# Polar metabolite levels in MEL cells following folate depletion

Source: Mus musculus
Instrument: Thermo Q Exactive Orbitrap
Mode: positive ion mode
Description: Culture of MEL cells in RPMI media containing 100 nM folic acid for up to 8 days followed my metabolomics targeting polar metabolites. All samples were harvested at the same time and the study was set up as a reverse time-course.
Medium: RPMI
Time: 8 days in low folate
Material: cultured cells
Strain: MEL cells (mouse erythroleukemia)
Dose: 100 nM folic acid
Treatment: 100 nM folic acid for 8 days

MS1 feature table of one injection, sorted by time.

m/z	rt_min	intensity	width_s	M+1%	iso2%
851.787	0.14	5.7e4	40	-	-
194.005	0.14	5.6e4	10	-	-
864.799	0.14	5.1e4	12	-	-
74.094	0.31	5.8e4	12	-	-
836.768	0.31	5.4e4	71	-	-
74.060	0.31	5.1e4	52	-	-
354.227	0.51	5.2e4	26	-	-
231.206	0.68	5.6e4	61	-	-
187.126	0.68	5.1e4	67	-	-
153.051	0.71	5.8e4	88	-	-
142.142	0.95	5.2e4	42	-	-
199.049	1.00	6.6e4	45	-	-
164.067	1.00	5.3e4	43	-	-
183.168	1.08	5.5e4	57	-	-
112.087	1.13	7.5e4	27	-	-
101.071	1.13	6.4e4	37	-	-
710.517	1.13	5.5e4	27	-	-
152.082	1.13	5.2e4	15	-	-
190.126	1.15	5.9e4	58	-	-
116.071	1.25	5.6e4	34	-	-
149.117	1.28	5.3e4	31	-	-
237.196	1.35	3.5e5	52	15	-
211.180	1.35	7.1e4	62	-	-
193.159	1.35	5.8e4	27	-	-
143.081	1.35	5.8e4	24	-	-
164.067	1.35	5.2e4	13	-	-
257.153	1.38	6.4e4	9	-	-
159.157	1.45	6.4e4	68	-	-
257.153	1.53	6.7e4	9	-	-
182.190	1.53	6.4e4	37	-	-
339.345	1.55	3.6e5	6	13	-
387.289	1.57	5.9e5	3	24	-
788.542	1.57	3.6e5	6	-	-
653.550	1.57	2.7e5	6	-	-
363.289	1.57	1.4e5	3	-	-
311.257	1.57	1.1e5	7	-	-
549.487	1.57	8.5e4	3	-	-
337.273	1.57	8.2e4	6	-	-
313.273	1.57	7.9e4	7	-	-
395.363	1.57	7.7e4	3	-	-
928.588	1.60	6.8e5	6	-	-
786.524	1.60	6.6e5	6	-	-
762.527	1.60	5.9e5	6	-	-
914.429	1.60	4.3e5	6	-	-
87.174	1.60	3.8e5	10	-	-
84.395	1.60	3.7e5	9	-	-
900.556	1.60	3.4e5	6	-	-
538.519	1.60	3.0e5	10	46	-
86.950	1.60	2.9e5	7	-	-
663.453	1.60	2.4e5	6	-	-
862.557	1.60	2.3e5	6	-	-
400.305	1.60	1.1e5	4	-	-
880.585	1.62	6.3e5	11	51	-
882.597	1.62	5.9e5	10	-	-
862.629	1.62	5.3e5	13	-	-
736.490	1.62	4.8e5	6	31	-
818.568	1.62	4.5e5	9	-	-
878.569	1.62	4.4e5	11	-	-
930.604	1.62	4.3e5	7	71	-
734.497	1.62	3.8e5	11	61	-
279.159	1.62	3.8e5	24	-	-
85.397	1.62	3.0e5	7	-	-
429.372	1.62	2.2e5	6	-	-
290.196	1.62	1.2e5	4	-	-
302.232	1.62	1.0e5	4	-	-
822.599	1.65	6.8e5	11	-	-
680.511	1.65	6.4e5	14	-	-
89.618	1.65	6.4e5	7	-	-
852.553	1.65	6.0e5	7	-	-
820.582	1.65	5.8e5	13	-	-
87.287	1.65	5.8e5	10	-	-
92.509	1.65	5.8e5	7	-	-
81.170	1.65	5.5e5	6	-	-
82.951	1.65	5.5e5	7	-	-
87.063	1.65	5.1e5	6	-	-
78.615	1.65	5.0e5	9	-	-
536.165	1.65	4.9e5	7	46	28
89.953	1.65	4.8e5	10	-	-
91.743	1.65	4.7e5	17	-	-
86.727	1.65	4.7e5	6	-	-
702.212	1.65	4.6e5	4	-	-
628.193	1.65	4.5e5	7	-	-
90.066	1.65	4.2e5	11	-	-
790.570	1.65	4.0e5	11	-	-
840.643	1.65	4.0e5	13	-	-
84.061	1.65	3.7e5	10	-	-
738.541	1.65	3.6e5	6	-	-
800.578	1.65	3.5e5	9	-	-
89.729	1.65	3.3e5	7	-	-
92.620	1.65	3.1e5	9	-	-
554.175	1.65	2.8e5	9	-	-
680.480	1.65	2.7e5	7	-	-
85.846	1.65	2.7e5	11	-	-
864.644	1.65	2.7e5	11	-	-
82.279	1.65	2.7e5	10	-	-
419.372	1.65	2.6e5	9	-	-
371.101	1.65	2.4e5	9	-	-
79.837	1.65	2.3e5	7	-	-
81.729	1.65	2.0e5	6	-	-
85.281	1.65	2.0e5	7	-	-
510.436	1.65	1.8e5	4	-	-
531.404	1.65	1.7e5	4	-	-
88.064	1.65	1.7e5	6	-	-
463.378	1.65	1.3e5	4	-	-
722.596	1.67	6.2e5	16	-	-
78.279	1.67	6.0e5	10	-	-
84.731	1.67	5.2e5	11	-	-
81.618	1.67	5.0e5	10	-	-
79.841	1.67	4.5e5	10	-	-
722.560	1.67	4.4e5	11	-	-
700.526	1.67	3.7e5	7	-	-
85.398	1.67	3.1e5	10	-	-
472.339	1.67	3.0e5	13	-	-
726.505	1.67	2.8e5	9	-	-
464.373	1.67	2.5e5	12	-	-
394.352	1.67	2.3e5	17	-	-
81.617	1.67	2.3e5	7	-	-
84.060	1.67	1.9e5	9	-	-
434.169	1.67	1.4e5	6	-	-
463.130	1.67	1.3e5	6	-	-
480.157	1.67	1.3e5	4	15	-
717.560	1.69	5.3e5	14	-	-
676.489	1.69	4.4e5	7	-	-
717.525	1.69	4.3e5	20	-	-
702.540	1.69	4.2e5	23	-	-
354.336	1.69	2.2e5	10	-	-
438.348	1.69	2.0e5	9	-	-
297.082	1.69	1.5e5	10	-	-
458.287	1.69	1.4e5	9	-	-
470.368	1.69	1.3e5	13	-	-
503.374	1.69	1.3e5	4	-	-
496.420	1.69	1.2e5	4	-	-
458.822	1.69	1.2e5	4	-	-
432.368	1.69	1.2e5	9	-	-
429.278	1.69	1.2e5	4	-	-
498.399	1.69	1.2e5	10	-	-
355.340	1.69	1.1e5	4	-	-
543.429	1.69	1.1e5	4	-	-
448.400	1.69	1.1e5	4	-	-
361.234	1.69	9.6e4	4	-	-
502.373	1.70	7.3e4	13	-	-
466.410	1.70	5.8e4	13	-	-
434.383	1.72	7.1e5	9	25	-
690.506	1.72	6.8e5	14	47	-
462.415	1.72	5.9e5	16	-	-
676.453	1.72	4.0e5	9	-	-
114.111	1.72	3.4e5	98	-	-
83.067	1.72	3.1e5	6	-	-
417.357	1.72	2.6e5	6	-	-
389.111	1.72	2.5e5	10	14	-
712.489	1.72	2.3e5	9	-	-
572.436	1.72	2.3e5	6	-	-
458.347	1.72	1.9e5	10	-	-
406.352	1.72	1.9e5	9	-	-
468.389	1.72	1.8e5	10	-	-
401.341	1.72	1.7e5	4	-	-
369.351	1.72	1.5e5	10	-	-
542.426	1.72	1.5e5	7	-	-
450.415	1.72	5.4e4	19	-	-
184.073	1.74	6.1e5	14	-	-
749.616	1.74	5.5e5	16	-	-
675.542	1.74	4.8e5	11	-	-
335.010	1.74	4.7e5	7	-	-
731.605	1.74	4.6e5	51	-	-
778.573	1.74	4.1e5	17	-	-
664.527	1.74	4.0e5	11	-	-
727.545	1.74	3.3e5	19	-	-
622.406	1.74	3.2e5	7	-	-
906.601	1.74	2.7e5	25	-	-
482.405	1.74	2.4e5	9	-	-
352.321	1.74	2.4e5	20	12	-
546.399	1.74	1.9e5	7	-	-
223.063	1.74	1.8e5	7	-	-
424.363	1.74	1.6e5	19	-	-
452.394	1.74	1.5e5	7	-	-
311.269	1.74	1.2e5	4	-	-
454.373	1.74	1.2e5	11	-	-
314.146	1.74	1.1e5	4	-	-
413.229	1.74	1.1e5	9	-	-
391.073	1.75	4.6e5	6	-	-
409.280	1.75	3.1e5	10	-	-
396.331	1.75	2.5e5	9	-	-
410.347	1.75	1.4e5	7	-	-
460.399	1.75	5.9e4	13	-	-
374.062	1.77	5.6e5	8	-	-
760.655	1.77	5.4e5	14	-	-
81.504	1.77	4.7e5	23	-	-
729.589	1.77	4.6e5	17	-	-
391.341	1.77	4.6e5	11	-	-
392.254	1.77	3.9e5	11	-	-
488.358	1.77	3.7e5	11	-	-
464.431	1.77	3.5e5	11	-	-
678.472	1.77	2.9e5	6	-	-
438.378	1.77	2.9e5	16	-	-
399.394	1.77	2.7e5	16	-	-
331.002	1.77	2.6e5	10	-	-
440.358	1.77	2.3e5	11	-	-
358.368	1.77	2.3e5	22	-	-
484.384	1.77	2.2e5	11	-	-
397.378	1.77	2.1e5	4	9	-
336.325	1.77	2.0e5	10	-	-
528.410	1.77	2.0e5	10	16	-
195.123	1.77	2.0e5	6	-	-
512.415	1.77	1.7e5	13	-	-
506.287	1.77	1.7e5	4	-	-
350.326	1.77	1.5e5	11	-	-
414.320	1.77	1.5e5	10	-	-
556.302	1.77	1.5e5	6	-	-
547.401	1.77	1.4e5	4	-	-
514.394	1.77	1.2e5	9	-	-
370.295	1.77	1.2e5	6	-	-
87.509	1.79	4.2e5	27	-	-
437.312	1.79	3.3e5	13	39	-
316.320	1.79	3.2e5	6	-	-
324.216	1.79	2.8e5	13	-	-
528.272	1.79	2.7e5	12	47	-
432.250	1.79	2.6e5	5	-	-
490.375	1.79	2.4e5	10	14	-
437.373	1.79	2.4e5	11	-	-
415.211	1.79	2.0e5	12	-	-
422.383	1.79	2.0e5	16	17	-
536.371	1.79	1.8e5	12	-	-
505.411	1.79	1.6e5	13	20	-
294.206	1.79	1.6e5	10	-	-
82.731	1.79	1.5e5	7	-	-
382.316	1.79	1.5e5	10	-	-
402.225	1.79	1.5e5	7	-	-
311.149	1.79	1.5e5	6	-	-
444.331	1.79	1.3e5	10	-	-
335.279	1.79	1.2e5	9	-	-
384.296	1.79	1.2e5	4	-	-
465.343	1.79	1.1e5	9	-	-
420.368	1.79	1.1e5	4	-	-
406.294	1.79	1.0e5	9	34	-
426.342	1.79	1.0e5	13	-	-
327.008	1.79	6.2e5	11	7	-
380.336	1.79	3.2e5	17	16	-
363.289	1.79	1.3e5	6	-	-
453.368	1.79	1.2e5	12	-	-
287.148	1.79	6.7e4	10	-	-
384.310	1.79	5.6e4	16	-	-
392.346	1.79	5.1e4	14	-	-
329.005	1.81	7.2e5	10	6	-
332.206	1.81	6.8e5	10	6	-
568.339	1.81	6.7e5	16	-	-
570.355	1.81	5.9e5	14	-	-
785.649	1.81	4.6e5	51	-	-
758.602	1.81	3.7e5	16	-	-
343.187	1.81	3.1e5	10	-	-
391.230	1.81	2.6e5	7	-	-
376.060	1.81	2.1e5	7	-	-
532.303	1.81	2.0e5	10	-	-
358.200	1.81	1.9e5	16	-	-
508.303	1.81	1.9e5	10	-	-
312.189	1.81	1.7e5	3	-	-
358.295	1.81	1.6e5	9	-	-
463.418	1.81	1.6e5	14	-	-
524.335	1.81	1.5e5	6	-	-
85.846	1.81	1.5e5	7	-	-
357.167	1.81	1.3e5	6	-	-
286.212	1.81	1.2e5	4	-	-
294.227	1.81	1.2e5	6	-	-
390.213	1.81	1.1e5	7	-	-
297.242	1.81	1.1e5	6	-	-
362.181	1.81	1.0e5	6	-	-
363.310	1.81	1.0e5	9	-	-
500.276	1.82	6.1e4	14	-	-
344.219	1.84	5.2e5	8	-	-
372.065	1.84	4.6e5	10	-	-
585.270	1.84	3.9e5	13	-	-
256.181	1.84	3.4e5	8	-	-
601.334	1.84	2.3e5	9	-	-
352.305	1.84	2.3e5	13	-	-
511.395	1.84	2.2e5	14	-	-
332.279	1.84	2.0e5	12	-	-
360.310	1.84	1.9e5	9	-	-
359.203	1.84	1.7e5	13	-	-
439.301	1.84	1.5e5	13	-	-
359.164	1.84	1.4e5	7	-	-
346.258	1.84	1.4e5	6	-	-
524.299	1.84	1.4e5	13	-	-
279.180	1.84	1.3e5	7	-	-
322.185	1.84	1.3e5	4	-	-
378.357	1.84	1.2e5	9	-	-
336.310	1.84	1.1e5	4	-	-
509.343	1.84	1.0e5	13	-	-
330.227	1.84	9.7e4	10	-	-
415.389	1.84	9.6e4	4	-	-
440.264	1.84	9.5e4	4	-	-
460.268	1.84	2.9e5	19	39	-
277.199	1.84	1.1e5	9	-	-
388.245	1.84	1.1e5	10	-	-
378.322	1.84	6.5e4	19	-	-
412.233	1.84	5.6e4	12	-	-
480.308	1.86	6.3e5	19	27	-
356.243	1.86	4.4e5	9	29	-
356.352	1.86	4.1e5	19	32	-
311.185	1.86	3.0e5	9	-	-
288.253	1.86	2.4e5	13	-	-
498.282	1.86	2.2e5	14	-	-
526.314	1.86	1.9e5	6	-	-
464.322	1.86	1.8e5	9	19	-
361.273	1.86	1.5e5	6	-	-
538.387	1.86	1.4e5	13	-	-
404.221	1.86	1.3e5	4	-	-
310.222	1.86	1.2e5	6	-	-
288.180	1.86	1.2e5	7	-	-
382.295	1.86	1.2e5	7	-	-
293.195	1.86	1.1e5	4	-	-
426.321	1.86	1.1e5	7	-	-
353.306	1.86	1.1e5	4	-	-
322.237	1.86	1.1e5	9	-	-
278.232	1.86	1.1e5	4	-	-
294.264	1.86	1.1e5	4	-	-
362.326	1.86	1.0e5	9	-	-
544.339	1.89	7.4e5	14	38	-
510.355	1.89	6.5e5	16	30	-
510.392	1.89	5.9e5	19	-	-
546.355	1.89	4.9e5	18	35	-
550.386	1.89	3.8e5	16	-	-
372.238	1.89	3.0e5	10	-	-
191.164	1.89	2.5e5	7	-	-
432.237	1.89	2.5e5	12	-	-
330.263	1.89	2.4e5	13	-	-
842.660	1.89	2.4e5	14	-	-
239.127	1.89	2.3e5	6	-	-
308.206	1.89	2.3e5	6	-	-
284.185	1.89	2.2e5	7	-	-
569.342	1.89	2.2e5	6	-	-
502.292	1.89	2.0e5	16	29	-
348.201	1.89	2.0e5	9	-	-
316.211	1.89	1.7e5	10	-	-
708.511	1.89	1.6e5	6	-	-
494.360	1.89	1.5e5	13	-	-
344.243	1.89	1.5e5	6	-	-
300.164	1.89	1.4e5	9	-	-
379.249	1.89	1.4e5	4	-	-
506.360	1.89	1.4e5	13	-	-
331.340	1.89	1.4e5	4	-	-
292.284	1.89	1.4e5	10	-	-
424.305	1.89	1.3e5	4	-	-
296.206	1.89	1.3e5	7	-	-
450.306	1.89	1.3e5	10	-	-
534.294	1.89	1.1e5	4	-	-
334.222	1.89	1.0e5	7	-	-
398.290	1.89	5.3e4	12	-	-
520.338	1.91	6.1e5	17	-	-
284.222	1.91	5.9e5	10	21	-
480.344	1.91	4.8e5	16	30	-
329.279	1.91	4.3e5	9	26	-
466.329	1.91	4.1e5	20	39	-
376.305	1.91	3.6e5	10	-	-
799.669	1.91	3.3e5	51	-	-
258.242	1.91	2.7e5	13	-	-
280.175	1.91	2.7e5	8	-	-
290.142	1.91	2.7e5	7	-	-
183.078	1.91	2.6e5	6	-	-
608.385	1.91	2.2e5	9	-	-
548.371	1.91	1.8e5	10	-	-
280.211	1.91	1.7e5	9	-	-
500.304	1.91	1.7e5	12	-	-
320.170	1.91	1.7e5	9	-	-
542.323	1.91	1.5e5	12	-	-
364.342	1.91	1.5e5	4	-	-
309.227	1.91	1.4e5	7	-	-
328.321	1.91	1.3e5	9	-	-
170.096	1.91	1.3e5	6	-	-
402.321	1.91	1.2e5	4	-	-
358.222	1.91	1.0e5	9	-	-
300.216	1.91	4.1e5	8	25	-
330.336	1.91	3.7e5	22	-	-
526.377	1.91	3.6e5	17	9	-
372.274	1.91	5.6e4	13	-	-
438.297	1.93	5.5e5	16	-	-
192.138	1.93	4.4e5	9	-	-
454.292	1.93	4.3e5	16	-	-
518.320	1.93	3.7e5	16	-	-
272.222	1.93	3.4e5	9	-	-
200.164	1.93	2.7e5	32	-	-
452.277	1.93	2.4e5	7	-	-
266.196	1.93	2.2e5	7	-	-
119.090	1.93	1.7e5	7	-	-
755.575	1.93	1.6e5	6	-	-
263.149	1.93	1.5e5	7	-	-
365.301	1.93	1.5e5	13	-	-
315.264	1.93	1.4e5	7	-	-
452.313	1.93	1.3e5	4	-	-
344.315	1.93	1.2e5	4	-	-
318.227	1.93	1.1e5	7	-	-
408.222	1.93	1.0e5	7	-	-
434.337	1.93	9.7e4	4	-	-
331.204	1.94	5.6e5	9	-	-
521.342	1.94	1.9e5	17	-	-
464.313	1.94	1.7e5	10	-	-
540.330	1.94	6.0e4	13	-	-
346.222	1.94	5.4e4	14	-	-
163.133	1.96	7.1e5	10	-	-
482.324	1.96	6.1e5	14	32	-
234.133	1.96	5.9e5	9	-	-
262.164	1.96	5.7e5	8	-	-
